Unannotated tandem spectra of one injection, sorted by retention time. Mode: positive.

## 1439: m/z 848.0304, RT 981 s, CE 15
abundant (25-100%) | 296.0924, 324.1566, 394.2265, 396.1652, 478.3205, 496.7616, 509.7301, 571.1797, 607.0774, 664.7557, 681.3737, 699.4050, 718.5559, 721.4780, 733.4366, 751.6140, 772.0885, 779.5614, 780.5493, 780.5667, 803.2626, 840.1420

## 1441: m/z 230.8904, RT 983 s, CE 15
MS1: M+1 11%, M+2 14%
abundant (25-100%) | 132.9060, 149.9075, 150.9140
less abundant (5-25%) | 107.9877, 128.0596, 131.9084, 133.1270, 137.0091, 146.9144, 149.0216, 156.8924, 162.9169, 168.9272, 172.9310, 173.9115, 189.0773, 190.9364, 190.9450, 192.1301, 204.8860, 208.9487, 213.9255

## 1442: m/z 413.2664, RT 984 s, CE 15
abundant (25-100%) | 156.8928, 169.1075, 204.8345, 265.8082, 304.7574, 311.8351, 327.8105, 328.8083, 355.8030, 413.2684
less abundant (5-25%) | 119.0860, 186.9403, 192.8262, 206.8418, 216.1247, 260.7708, 267.8450, 270.0459, 272.7864, 280.8161, 283.8163, 298.9012

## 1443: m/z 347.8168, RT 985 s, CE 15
abundant (25-100%) | 136.0618, 204.8347
less abundant (5-25%) | 107.9881, 111.8920, 156.8886, 157.9001, 168.2064, 187.8305, 187.8346, 200.7955, 205.8372, 206.8342, 211.8152, 213.8345, 222.8469, 249.8362, 251.8227, 251.8410, 257.8209, 266.8278, 266.8323, 266.8417

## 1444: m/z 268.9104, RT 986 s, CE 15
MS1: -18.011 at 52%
abundant (25-100%) | 112.9001, 156.8914, 160.9048, 198.9794, 251.8351
less abundant (5-25%) | 116.9299, 128.8948, 131.0865, 134.8914, 138.8860, 139.8614, 139.8759, 155.8634, 155.8762, 155.8907, 158.9247, 162.8834, 184.9194, 192.8847, 198.9307, 205.1021, 246.8010

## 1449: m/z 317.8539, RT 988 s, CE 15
abundant (25-100%) | 101.1222, 106.0479, 128.8985, 162.9934, 172.8646, 172.8728, 174.0045, 176.0541, 190.8266, 190.8520, 193.9469, 201.8652, 206.8701, 211.7931, 214.8371, 218.8245, 218.8713, 250.8129, 258.8827, 258.9002, 261.8753, 315.0951

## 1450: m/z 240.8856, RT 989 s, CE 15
abundant (25-100%) | 108.9610, 125.0011, 128.8936, 130.8900, 130.8994, 136.0649, 141.9185, 154.8645, 156.8901, 167.9187, 170.9614, 172.8614, 173.0826, 174.8613, 174.9667, 175.0880, 188.8718, 199.0882, 199.1435, 228.0847

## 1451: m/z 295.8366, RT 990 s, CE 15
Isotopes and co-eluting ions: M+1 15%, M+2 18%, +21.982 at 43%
abundant (25-100%) | 100.9332, 127.8857, 128.0594, 129.8798, 134.9423, 171.8569, 172.8616, 173.8671, 176.9075, 189.8668, 192.8803, 207.8534, 217.8654, 220.8743, 255.8882, 258.0499
less abundant (5-25%) | 136.0611, 145.8988, 170.9214, 209.8767, 235.8860, 237.1289

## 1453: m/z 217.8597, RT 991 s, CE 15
abundant (25-100%) | 111.8878, 116.9109, 118.0624, 121.1007, 128.9097, 135.0785, 138.0071, 138.0502, 138.8774, 143.9747, 168.8135, 185.1945, 190.0782, 196.8894, 201.0442, 203.0879

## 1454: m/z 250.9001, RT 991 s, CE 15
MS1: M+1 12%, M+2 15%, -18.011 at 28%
abundant (25-100%) | 100.9580, 132.9036, 149.9067, 190.9293, 248.7458
less abundant (5-25%) | 136.9320, 140.9121, 142.9337, 148.0515, 150.9143, 151.8630, 151.9680, 167.9142, 167.9209, 168.9148, 169.8606, 170.8681, 172.8555, 187.8288, 190.8470, 190.8820, 231.2790

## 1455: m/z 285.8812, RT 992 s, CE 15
abundant (25-100%) | 172.8611, 209.8692, 209.8750
less abundant (5-25%) | 112.8733, 128.8716, 128.8763, 129.9044, 130.9088, 140.9546, 156.8678, 157.8960, 160.9285, 170.8652, 191.8646, 204.8336, 211.8686, 212.8722, 219.7858, 226.9410, 228.9484, 230.8761, 270.9537

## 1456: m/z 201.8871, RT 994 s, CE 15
abundant (25-100%) | 137.3194, 149.9969

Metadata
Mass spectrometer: Waters SYNAPT G2-S
